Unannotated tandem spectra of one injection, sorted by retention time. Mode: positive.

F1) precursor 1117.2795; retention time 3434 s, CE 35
599.167 ... 259; 617.184 ... 999

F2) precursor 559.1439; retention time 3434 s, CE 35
311.081 ... 222; 377.234 ... 364; 394.951 ... 256; 421.126 ... 269; 441.343 ... 348; 480.507 ... 248; 524.167 ... 274; 527.337 ... 467; 541.348 ... 999; 542.277 ... 895

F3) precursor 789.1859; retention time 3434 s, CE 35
231.008 ... 149; 395.139 ... 999; 425.155 ... 192; 541.024 ... 200; 607.131 ... 290; 625.138 ... 231; 685.216 ... 249; 727.114 ... 333; 753.132 ... 528; 770.955 ... 323

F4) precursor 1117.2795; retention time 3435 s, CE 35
459.513 ... 177; 599.214 ... 298; 615.778 ... 358; 616.943 ... 417; 618.237 ... 999; 870.135 ... 186; 951.954 ... 128; 953.826 ... 181; 956.347 ... 360; 1100.818 ... 189

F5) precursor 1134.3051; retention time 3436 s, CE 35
600.302 ... 999; 823.481 ... 735; 958.013 ... 474; 1089.948 ... 548

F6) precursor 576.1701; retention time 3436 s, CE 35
165.034 ... 11; 255.155 ... 22; 291.109 ... 14; 358.977 ... 33; 394.956 ... 999; 396.224 ... 99; 541.209 ... 23; 556.975 ... 11; 558.266 ... 226; 559.273 ... 35

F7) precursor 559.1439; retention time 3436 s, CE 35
339.321 ... 307; 353.394 ... 298; 395.411 ... 297; 396.353 ... 435; 515.368 ... 210; 517.070 ... 207; 528.123 ... 281; 541.263 ... 999; 542.522 ... 479; 543.401 ... 232

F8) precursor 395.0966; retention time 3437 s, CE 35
118.914 ... 45; 127.016 ... 34; 147.016 ... 999; 147.979 ... 615; 164.970 ... 35; 232.052 ... 29; 291.103 ... 66; 292.211 ... 140; 377.121 ... 55; 378.155 ... 163

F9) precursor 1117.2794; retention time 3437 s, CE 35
356.420 ... 93; 436.491 ... 107; 448.258 ... 102; 479.121 ... 97; 598.965 ... 135; 600.321 ... 146; 617.270 ... 142; 618.074 ... 999; 956.385 ... 86; 1100.664 ... 273

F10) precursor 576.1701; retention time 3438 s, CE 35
301.263 ... 70; 359.148 ... 62; 395.143 ... 999; 396.105 ... 880; 443.415 ... 65; 523.321 ... 62; 541.080 ... 67; 542.341 ... 63; 558.244 ... 294; 559.396 ... 304

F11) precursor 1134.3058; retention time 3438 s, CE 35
508.347 ... 550; 626.794 ... 380; 632.283 ... 584; 633.370 ... 999; 673.067 ... 556

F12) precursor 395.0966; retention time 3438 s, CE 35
119.026 ... 54; 120.048 ... 29; 127.054 ... 45; 146.972 ... 999; 147.978 ... 509; 164.993 ... 42; 291.100 ... 75; 292.160 ... 102; 377.089 ... 48; 378.117 ... 154

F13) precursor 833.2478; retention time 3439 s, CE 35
271.066 ... 642; 313.073 ... 17; 433.131 ... 88; 475.139 ... 25; 519.118 ... 999; 585.250 ... 47; 747.156 ... 13; 814.995 ... 23

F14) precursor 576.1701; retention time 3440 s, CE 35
301.067 ... 230; 353.758 ... 159; 394.373 ... 162; 395.177 ... 808; 396.092 ... 999; 517.359 ... 129; 540.565 ... 172; 542.283 ... 143; 558.195 ... 255; 559.470 ... 540

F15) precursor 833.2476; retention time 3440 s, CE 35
271.096 ... 614; 313.225 ... 12; 367.208 ... 11; 433.146 ... 81; 475.224 ... 20; 501.020 ... 19; 519.124 ... 999; 567.174 ... 13; 585.277 ... 50; 815.115 ... 17

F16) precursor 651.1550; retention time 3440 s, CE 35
271.101 ... 999; 403.090 ... 21; 433.061 ... 53; 475.186 ... 28; 519.096 ... 589; 564.970 ... 50; 633.220 ... 10

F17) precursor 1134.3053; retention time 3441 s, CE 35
633.455 ... 264; 900.238 ... 999; 972.483 ... 510; 1115.318 ... 289

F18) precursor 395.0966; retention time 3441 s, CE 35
119.064 ... 43; 126.973 ... 34; 146.955 ... 999; 148.073 ... 515; 164.979 ... 35; 232.090 ... 28; 291.114 ... 74; 292.110 ... 111; 377.100 ... 54; 378.208 ... 128

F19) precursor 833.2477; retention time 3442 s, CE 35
271.050 ... 600; 313.167 ... 15; 433.102 ... 82; 475.218 ... 23; 501.198 ... 16; 519.092 ... 999; 567.219 ... 10; 585.214 ... 47; 815.355 ... 12

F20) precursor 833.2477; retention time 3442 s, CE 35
271.070 ... 615; 272.019 ... 382; 433.078 ... 63; 434.097 ... 61; 476.158 ... 21; 519.065 ... 613; 520.189 ... 999; 585.027 ... 26; 586.253 ... 81; 816.173 ... 39

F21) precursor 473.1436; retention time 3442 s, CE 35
171.156 ... 628; 271.313 ... 850; 347.328 ... 711; 347.999 ... 392; 365.111 ... 557; 367.935 ... 693; 413.348 ... 826; 431.264 ... 448; 455.290 ... 980; 456.664 ... 999

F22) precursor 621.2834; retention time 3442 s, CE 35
221.032 ... 181; 270.111 ... 96; 310.028 ... 160; 385.283 ... 110; 439.111 ... 262; 474.193 ... 421; 492.183 ... 436; 521.259 ... 89; 585.260 ... 315; 603.219 ... 999

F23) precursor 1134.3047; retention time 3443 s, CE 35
942.277 ... 265; 1001.464 ... 999; 1074.239 ... 185; 1093.297 ... 318; 1117.468 ... 543; 1123.176 ... 763

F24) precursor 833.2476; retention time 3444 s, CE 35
271.083 ... 607; 272.068 ... 368; 433.074 ... 53; 434.068 ... 82; 476.138 ... 26; 519.142 ... 658; 520.084 ... 999; 585.420 ... 29; 586.264 ... 67; 816.205 ... 40

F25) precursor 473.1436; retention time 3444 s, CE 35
185.184 ... 196; 271.124 ... 274; 293.228 ... 198; 339.193 ... 316; 384.868 ... 464; 387.450 ... 227; 417.463 ... 189; 454.322 ... 325; 455.286 ... 351; 456.526 ... 999

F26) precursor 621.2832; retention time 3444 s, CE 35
217.124 ... 103; 221.131 ... 177; 270.104 ... 79; 310.145 ... 160; 385.267 ... 106; 439.150 ... 250; 474.148 ... 438; 492.251 ... 497; 585.336 ... 327; 603.252 ... 999

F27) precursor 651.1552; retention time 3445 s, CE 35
271.062 ... 999; 313.119 ... 12; 403.107 ... 19; 433.156 ... 51; 475.065 ... 32; 501.236 ... 15; 519.118 ... 594; 565.029 ... 54; 633.196 ... 12

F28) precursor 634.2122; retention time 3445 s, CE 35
348.126 ... 57; 422.165 ... 59; 434.949 ... 79; 452.811 ... 329; 453.430 ... 103; 587.797 ... 52; 598.461 ... 53; 615.191 ... 149; 616.124 ... 999; 616.935 ... 113

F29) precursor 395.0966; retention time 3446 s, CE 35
118.955 ... 42; 126.961 ... 22; 146.968 ... 999; 165.008 ... 51; 212.797 ... 14; 231.068 ... 41; 273.084 ... 11; 291.114 ... 128; 377.181 ... 126

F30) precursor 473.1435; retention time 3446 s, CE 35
205.255 ... 226; 293.264 ... 180; 307.323 ... 172; 325.080 ... 217; 389.238 ... 206; 399.346 ... 209; 409.186 ... 193; 438.107 ... 189; 455.086 ... 999; 464.965 ... 361

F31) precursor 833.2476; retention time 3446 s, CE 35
271.022 ... 605; 272.081 ... 398; 433.068 ... 70; 434.202 ... 66; 476.178 ... 19; 519.028 ... 582; 520.091 ... 999; 585.232 ... 22; 586.317 ... 77; 816.258 ... 24

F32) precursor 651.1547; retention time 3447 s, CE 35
271.020 ... 906; 272.056 ... 999; 313.166 ... 19; 404.249 ... 47; 434.129 ... 41; 476.106 ... 65; 519.283 ... 298; 520.120 ... 853; 565.011 ... 28; 566.078 ... 67

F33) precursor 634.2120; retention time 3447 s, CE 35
291.045 ... 82; 308.136 ... 74; 452.903 ... 699; 551.891 ... 92; 552.915 ... 66; 589.492 ... 71; 590.313 ... 166; 611.989 ... 87; 615.346 ... 368; 616.334 ... 999

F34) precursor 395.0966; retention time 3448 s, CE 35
119.035 ... 48; 126.968 ... 26; 146.976 ... 999; 165.030 ... 46; 212.928 ... 13; 230.985 ... 35; 291.126 ... 124; 377.191 ... 136

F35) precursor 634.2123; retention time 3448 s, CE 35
270.855 ... 97; 290.999 ... 151; 308.384 ... 59; 452.934 ... 568; 467.201 ... 70; 589.138 ... 91; 590.211 ... 104; 598.075 ... 100; 615.257 ... 302; 616.387 ... 999

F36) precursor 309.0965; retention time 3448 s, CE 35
127.103 ... 14; 136.997 ... 14; 146.941 ... 999; 165.133 ... 58; 203.123 ... 52; 213.062 ... 117; 217.128 ... 16; 251.084 ... 30; 263.243 ... 26; 291.094 ... 309

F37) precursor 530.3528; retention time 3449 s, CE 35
173.009 ... 262; 177.022 ... 128; 190.780 ... 204; 216.895 ... 106; 221.075 ... 100; 234.925 ... 152; 309.083 ... 104; 367.244 ... 76; 512.448 ... 225; 513.202 ... 999

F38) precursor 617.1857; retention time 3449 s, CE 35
405.060 ... 172; 452.458 ... 79; 571.079 ... 96; 573.165 ... 600; 580.813 ... 141; 585.386 ... 71; 587.552 ... 73; 598.614 ... 148; 599.264 ... 999; 600.079 ... 119

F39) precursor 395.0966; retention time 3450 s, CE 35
118.959 ... 40; 126.966 ... 27; 147.002 ... 999; 164.978 ... 35; 212.900 ... 13; 231.036 ... 32; 291.134 ... 116; 377.093 ... 123

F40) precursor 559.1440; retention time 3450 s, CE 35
310.374 ... 353; 320.136 ... 241; 395.079 ... 999; 397.294 ... 209; 454.921 ... 291; 512.602 ... 239; 513.278 ... 198; 523.542 ... 177; 540.345 ... 622; 541.236 ... 892

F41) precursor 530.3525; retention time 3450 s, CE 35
173.007 ... 421; 177.129 ... 111; 190.892 ... 220; 260.980 ... 116; 278.884 ... 101; 309.198 ... 91; 322.836 ... 141; 366.933 ... 159; 512.428 ... 121; 513.117 ... 999

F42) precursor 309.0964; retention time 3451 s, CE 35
119.006 ... 13; 146.914 ... 999; 164.903 ... 53; 175.065 ... 16; 203.039 ... 33; 213.050 ... 136; 249.151 ... 12; 251.216 ... 19; 273.260 ... 21; 291.228 ... 218

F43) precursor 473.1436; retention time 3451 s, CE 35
209.115 ... 212; 248.871 ... 422; 253.041 ... 152; 271.290 ... 209; 292.846 ... 999; 298.254 ... 149; 309.848 ... 141; 354.379 ... 144; 402.462 ... 152; 456.244 ... 532

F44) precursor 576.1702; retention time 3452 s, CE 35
165.009 ... 17; 255.073 ... 31; 359.104 ... 25; 394.990 ... 999; 541.121 ... 27; 557.054 ... 22; 558.123 ... 86; 559.037 ... 19

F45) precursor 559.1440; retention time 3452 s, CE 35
271.047 ... 377; 394.871 ... 732; 396.177 ... 314; 421.371 ... 347; 455.145 ... 380; 488.155 ... 302; 513.281 ... 634; 522.366 ... 564; 540.285 ... 339; 541.386 ... 999

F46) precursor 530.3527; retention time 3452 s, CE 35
172.937 ... 303; 177.040 ... 257; 216.802 ... 79; 221.096 ... 97; 264.979 ... 124; 309.189 ... 92; 367.132 ... 71; 385.286 ... 70; 512.617 ... 227; 513.246 ... 999

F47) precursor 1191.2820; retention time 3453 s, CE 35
519.000 ... 999; 597.291 ... 108; 779.115 ... 300; 827.171 ... 55; 845.066 ... 157; 881.204 ... 61; 943.061 ... 147; 1009.333 ... 92; 1027.094 ... 677; 1028.168 ... 60

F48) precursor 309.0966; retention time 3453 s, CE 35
127.032 ... 14; 146.966 ... 999; 165.008 ... 47; 199.077 ... 15; 203.105 ... 74; 213.063 ... 201; 245.158 ... 21; 263.073 ... 19; 273.152 ... 34; 290.996 ... 255

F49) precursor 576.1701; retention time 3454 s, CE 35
165.016 ... 16; 255.118 ... 35; 359.014 ... 49; 394.386 ... 112; 395.154 ... 999; 447.197 ... 15; 464.977 ... 18; 541.202 ... 23; 557.420 ... 54; 558.385 ... 118

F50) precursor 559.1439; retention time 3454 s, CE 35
395.145 ... 729; 419.196 ... 269; 499.524 ... 174; 501.404 ... 169; 512.069 ... 169; 513.226 ... 218; 514.505 ... 314; 523.209 ... 330; 540.565 ... 999; 541.365 ... 595

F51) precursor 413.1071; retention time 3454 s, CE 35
209.028 ... 68; 301.217 ... 74; 313.302 ... 75; 330.248 ... 72; 353.265 ... 85; 355.957 ... 61; 370.209 ... 49; 376.265 ... 77; 394.453 ... 317; 395.237 ... 999

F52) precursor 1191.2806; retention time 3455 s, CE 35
379.089 ... 69; 519.178 ... 999; 597.303 ... 105; 761.147 ... 157; 779.066 ... 313; 845.050 ... 57; 943.246 ... 104; 1009.205 ... 62; 1027.232 ... 585; 1173.229 ... 54

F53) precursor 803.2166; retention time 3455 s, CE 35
287.095 ... 398; 301.096 ... 549; 302.103 ... 334; 303.188 ... 131; 325.035 ... 136; 337.235 ... 493; 355.049 ... 438; 487.050 ... 205; 517.031 ... 999; 773.047 ... 130

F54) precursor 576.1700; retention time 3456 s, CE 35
255.102 ... 26; 358.977 ... 32; 395.010 ... 999; 465.115 ... 29; 541.165 ... 11; 556.985 ... 16; 557.819 ... 61; 558.513 ... 83

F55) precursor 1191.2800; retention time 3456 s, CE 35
433.239 ... 59; 519.208 ... 999; 561.057 ... 88; 597.046 ... 85; 760.953 ... 193; 779.134 ... 315; 880.828 ... 76; 942.833 ... 129; 1009.124 ... 237; 1027.131 ... 961

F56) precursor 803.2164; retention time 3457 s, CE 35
287.070 ... 412; 301.110 ... 555; 302.169 ... 379; 325.263 ... 101; 337.137 ... 442; 355.140 ... 383; 468.990 ... 95; 486.999 ... 191; 517.086 ... 999; 773.078 ... 142

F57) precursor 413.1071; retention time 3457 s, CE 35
269.305 ... 68; 301.232 ... 84; 327.285 ... 75; 351.347 ... 78; 352.263 ... 62; 353.393 ... 74; 371.380 ... 135; 377.292 ... 72; 394.379 ... 278; 395.291 ... 999

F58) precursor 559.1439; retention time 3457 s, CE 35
355.252 ... 211; 379.986 ... 200; 395.256 ... 255; 427.398 ... 231; 497.388 ... 397; 502.251 ... 303; 515.407 ... 235; 521.758 ... 202; 541.232 ... 900; 542.367 ... 999

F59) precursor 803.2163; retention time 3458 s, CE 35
287.070 ... 397; 301.159 ... 428; 302.102 ... 286; 325.129 ... 108; 337.200 ... 588; 355.125 ... 466; 487.152 ... 195; 516.569 ... 202; 517.229 ... 999; 772.952 ... 116

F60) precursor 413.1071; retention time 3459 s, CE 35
251.144 ... 98; 283.259 ... 160; 301.121 ... 118; 353.183 ... 113; 370.215 ... 89; 371.787 ... 139; 383.357 ... 96; 394.392 ... 371; 395.248 ... 999; 396.920 ... 124

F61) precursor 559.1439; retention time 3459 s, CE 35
254.732 ... 207; 264.183 ... 172; 339.126 ... 156; 351.372 ... 168; 426.983 ... 175; 436.686 ... 164; 524.473 ... 259; 536.178 ... 255; 541.680 ... 999; 542.600 ... 669

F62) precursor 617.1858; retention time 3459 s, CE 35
544.688 ... 71; 545.513 ... 59; 572.329 ... 90; 573.401 ... 113; 581.076 ... 172; 581.866 ... 71; 585.003 ... 77; 587.205 ... 62; 599.177 ... 999; 600.294 ... 73

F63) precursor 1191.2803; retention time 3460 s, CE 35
519.126 ... 502; 520.155 ... 560; 561.420 ... 117; 598.302 ... 244; 779.359 ... 125; 868.310 ... 120; 944.498 ... 142; 1010.218 ... 144; 1027.985 ... 999; 1174.416 ... 235

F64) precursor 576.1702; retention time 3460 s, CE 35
255.190 ... 134; 395.042 ... 831; 396.015 ... 999; 447.153 ... 125; 465.134 ... 113; 495.709 ... 91; 496.361 ... 187; 541.081 ... 68; 558.350 ... 180; 559.173 ... 484

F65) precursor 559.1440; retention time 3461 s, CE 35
380.354 ... 441; 396.147 ... 267; 434.402 ... 330; 516.284 ... 255; 524.309 ... 321; 529.968 ... 269; 541.186 ... 946; 542.414 ... 999; 544.648 ... 256; 550.741 ... 449

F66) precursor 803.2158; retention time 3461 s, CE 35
287.171 ... 368; 337.025 ... 379; 338.115 ... 437; 355.051 ... 261; 356.042 ... 251; 470.246 ... 165; 488.209 ... 158; 516.973 ... 766; 518.099 ... 999; 773.997 ... 172

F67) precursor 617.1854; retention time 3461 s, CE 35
405.331 ... 85; 455.334 ... 81; 572.508 ... 77; 573.247 ... 330; 581.315 ... 126; 582.030 ... 99; 585.125 ... 91; 595.132 ... 85; 598.352 ... 182; 599.192 ... 999

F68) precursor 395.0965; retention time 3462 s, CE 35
118.916 ... 44; 119.982 ... 49; 126.900 ... 42; 146.973 ... 999; 148.006 ... 729; 232.169 ... 46; 291.297 ... 69; 292.167 ... 130; 377.326 ... 106; 378.252 ... 217

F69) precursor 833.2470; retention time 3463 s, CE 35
271.055 ... 652; 313.240 ... 13; 349.263 ... 13; 433.133 ... 82; 475.103 ... 25; 501.107 ... 15; 519.064 ... 999; 585.212 ... 69; 746.906 ... 17; 815.069 ... 31

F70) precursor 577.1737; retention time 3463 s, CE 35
360.048 ... 69; 395.222 ... 634; 396.130 ... 999; 400.392 ... 73; 465.106 ... 110; 496.322 ... 209; 532.333 ... 65; 557.673 ... 113; 558.641 ... 180; 559.407 ... 505

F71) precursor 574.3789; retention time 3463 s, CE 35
173.018 ... 330; 176.980 ... 170; 220.992 ... 129; 265.159 ... 165; 279.114 ... 126; 309.104 ... 104; 322.920 ... 110; 366.885 ... 109; 556.192 ... 277; 557.154 ... 999

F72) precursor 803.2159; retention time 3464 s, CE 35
287.089 ... 410; 288.117 ... 349; 325.217 ... 280; 337.165 ... 306; 338.215 ... 301; 354.909 ... 381; 488.293 ... 297; 517.164 ... 866; 518.209 ... 999; 786.112 ... 283

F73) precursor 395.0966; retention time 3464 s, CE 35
119.006 ... 50; 120.024 ... 44; 146.959 ... 999; 147.950 ... 718; 165.008 ... 37; 232.222 ... 35; 291.133 ... 74; 292.084 ... 175; 377.325 ... 87; 378.151 ... 205

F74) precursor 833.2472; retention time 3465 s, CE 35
271.042 ... 724; 313.112 ... 25; 433.132 ... 78; 475.079 ... 22; 501.132 ... 15; 519.068 ... 999; 567.285 ... 13; 585.227 ... 56; 747.054 ... 13; 815.123 ... 17

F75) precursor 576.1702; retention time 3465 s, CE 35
317.342 ... 59; 395.194 ... 999; 396.148 ... 831; 432.058 ... 55; 458.277 ... 86; 496.194 ... 354; 532.124 ... 100; 558.521 ... 193; 559.445 ... 328; 567.995 ... 97

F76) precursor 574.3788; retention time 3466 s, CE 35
172.938 ... 245; 190.927 ... 155; 220.976 ... 156; 265.114 ... 166; 278.836 ... 120; 309.091 ... 141; 323.018 ... 118; 366.990 ... 106; 556.097 ... 122; 557.156 ... 999

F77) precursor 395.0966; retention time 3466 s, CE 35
119.042 ... 52; 147.018 ... 999; 148.050 ... 715; 165.013 ... 57; 230.987 ... 44; 232.116 ... 32; 291.113 ... 77; 292.167 ... 168; 377.340 ... 114; 378.221 ... 233

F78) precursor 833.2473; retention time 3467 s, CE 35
271.028 ... 769; 313.203 ... 20; 367.180 ... 13; 433.047 ... 81; 475.169 ... 30; 501.050 ... 12; 519.065 ... 999; 520.091 ... 16; 585.106 ... 96; 815.194 ... 30

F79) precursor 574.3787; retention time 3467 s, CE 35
173.034 ... 255; 177.075 ... 194; 190.858 ... 166; 220.863 ... 120; 264.884 ... 183; 309.160 ... 145; 366.849 ... 133; 411.179 ... 117; 556.372 ... 324; 557.140 ... 999

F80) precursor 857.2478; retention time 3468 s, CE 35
271.154 ... 999; 519.136 ... 529; 573.163 ... 69; 591.176 ... 206; 609.204 ... 74; 803.174 ... 59; 813.114 ... 65; 821.212 ... 153; 838.441 ... 79; 839.064 ... 999

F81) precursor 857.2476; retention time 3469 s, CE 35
271.180 ... 907; 313.032 ... 52; 519.098 ... 535; 573.159 ... 64; 591.254 ... 185; 609.245 ... 84; 771.168 ... 58; 813.178 ... 89; 821.210 ... 109; 839.044 ... 999

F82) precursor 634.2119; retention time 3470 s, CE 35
291.193 ... 169; 302.983 ... 101; 307.756 ... 140; 386.690 ... 104; 452.872 ... 865; 490.129 ... 131; 598.320 ... 228; 604.506 ... 133; 615.277 ... 253; 616.257 ... 999

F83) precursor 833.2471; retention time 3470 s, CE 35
271.073 ... 785; 272.143 ... 450; 314.234 ... 25; 367.216 ... 39; 432.997 ... 68; 434.060 ... 70; 519.088 ... 663; 520.100 ... 999; 586.336 ... 111; 816.264 ... 54

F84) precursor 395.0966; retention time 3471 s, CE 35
119.013 ... 44; 126.965 ... 28; 146.949 ... 999; 165.031 ... 36; 230.984 ... 43; 273.029 ... 13; 291.093 ... 111; 377.048 ... 133

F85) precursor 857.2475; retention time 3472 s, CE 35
271.047 ... 915; 313.166 ... 55; 519.197 ... 617; 573.182 ... 86; 591.213 ... 189; 609.163 ... 55; 803.173 ... 56; 813.135 ... 75; 821.260 ... 126; 839.058 ... 999

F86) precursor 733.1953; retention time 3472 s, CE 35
271.045 ... 999; 313.154 ... 20; 433.084 ... 25; 475.170 ... 31; 485.322 ... 31; 501.114 ... 12; 519.121 ... 398; 647.177 ... 70; 689.134 ... 17; 715.177 ... 26

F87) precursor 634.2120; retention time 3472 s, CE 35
271.028 ... 94; 307.962 ... 167; 359.178 ... 71; 452.454 ... 141; 453.111 ... 368; 504.350 ... 97; 590.117 ... 148; 597.403 ... 128; 615.396 ... 147; 616.446 ... 999

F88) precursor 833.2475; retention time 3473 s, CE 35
271.023 ... 874; 272.047 ... 526; 313.186 ... 27; 433.054 ... 66; 434.048 ... 82; 519.039 ... 681; 520.162 ... 999; 585.114 ... 49; 586.247 ... 151; 816.167 ... 40

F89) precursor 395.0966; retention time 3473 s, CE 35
118.939 ... 44; 126.954 ... 24; 146.932 ... 999; 165.034 ... 44; 212.946 ... 12; 230.984 ... 44; 273.139 ... 11; 291.144 ... 118; 377.100 ... 136

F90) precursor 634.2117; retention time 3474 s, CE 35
271.037 ... 179; 307.995 ... 252; 435.079 ... 219; 452.546 ... 205; 453.148 ... 468; 509.253 ... 178; 590.153 ... 190; 598.471 ... 260; 615.403 ... 386; 616.363 ... 999

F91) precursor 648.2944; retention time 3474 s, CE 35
291.095 ... 32; 317.270 ... 74; 373.145 ... 97; 375.183 ... 33; 421.316 ... 29; 444.210 ... 58; 501.341 ... 122; 519.146 ... 999; 573.389 ... 269; 630.188 ... 120

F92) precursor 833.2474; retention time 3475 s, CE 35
271.067 ... 984; 272.067 ... 597; 433.191 ... 62; 434.062 ... 47; 519.171 ... 704; 520.223 ... 999; 568.345 ... 55; 585.178 ... 80; 586.149 ... 256; 816.357 ... 71

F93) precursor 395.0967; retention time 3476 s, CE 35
119.003 ... 38; 127.048 ... 30; 146.978 ... 999; 165.098 ... 47; 213.021 ... 13; 231.049 ... 39; 291.141 ... 115; 335.133 ... 11; 377.211 ... 133

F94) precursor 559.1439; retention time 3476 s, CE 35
359.153 ... 348; 394.967 ... 312; 478.188 ... 793; 485.179 ... 399; 492.332 ... 452; 515.394 ... 331; 529.512 ... 421; 540.118 ... 449; 541.197 ... 999; 544.349 ... 308

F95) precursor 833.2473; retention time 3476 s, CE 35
271.054 ... 946; 271.931 ... 34; 433.025 ... 98; 475.267 ... 28; 501.148 ... 27; 519.133 ... 999; 520.192 ... 72; 521.016 ... 49; 587.371 ... 71; 817.205 ... 32

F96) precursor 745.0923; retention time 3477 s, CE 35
680.313 ... 32; 684.202 ... 22; 685.429 ... 36; 686.631 ... 33; 698.338 ... 54; 700.512 ... 54; 703.964 ... 999; 721.407 ... 121; 726.236 ... 120; 727.422 ... 37

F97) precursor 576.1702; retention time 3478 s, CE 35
164.959 ... 19; 255.054 ... 26; 359.070 ... 40; 395.008 ... 999; 540.946 ... 27; 557.335 ... 64; 558.294 ... 112; 559.123 ... 25

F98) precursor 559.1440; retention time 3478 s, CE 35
241.094 ... 187; 300.138 ... 183; 396.711 ... 231; 401.239 ... 196; 496.303 ... 256; 517.245 ... 291; 523.199 ... 188; 529.489 ... 175; 540.223 ... 177; 541.223 ... 999

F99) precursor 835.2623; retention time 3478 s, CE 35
271.063 ... 879; 272.109 ... 42; 313.129 ... 27; 433.080 ... 91; 475.199 ... 35; 519.121 ... 999; 520.083 ... 61; 521.110 ... 40; 587.293 ... 71; 817.237 ... 36

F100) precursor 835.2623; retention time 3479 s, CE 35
271.092 ... 915; 272.158 ... 498; 433.051 ... 97; 434.095 ... 97; 519.075 ... 732; 520.145 ... 999; 570.250 ... 28; 587.203 ... 34; 588.281 ... 91; 818.222 ... 61

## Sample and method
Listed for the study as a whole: Petroselinum crispum, blank sample
Mass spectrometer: LTQ-FT (Thermo Fisher Scientific)
Run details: treatment: greenhouse grown; tissue: shoot; cultivar: Paramount; organism: Petroselinum crispum
Data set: LC-MS analysis of parsley
Accession: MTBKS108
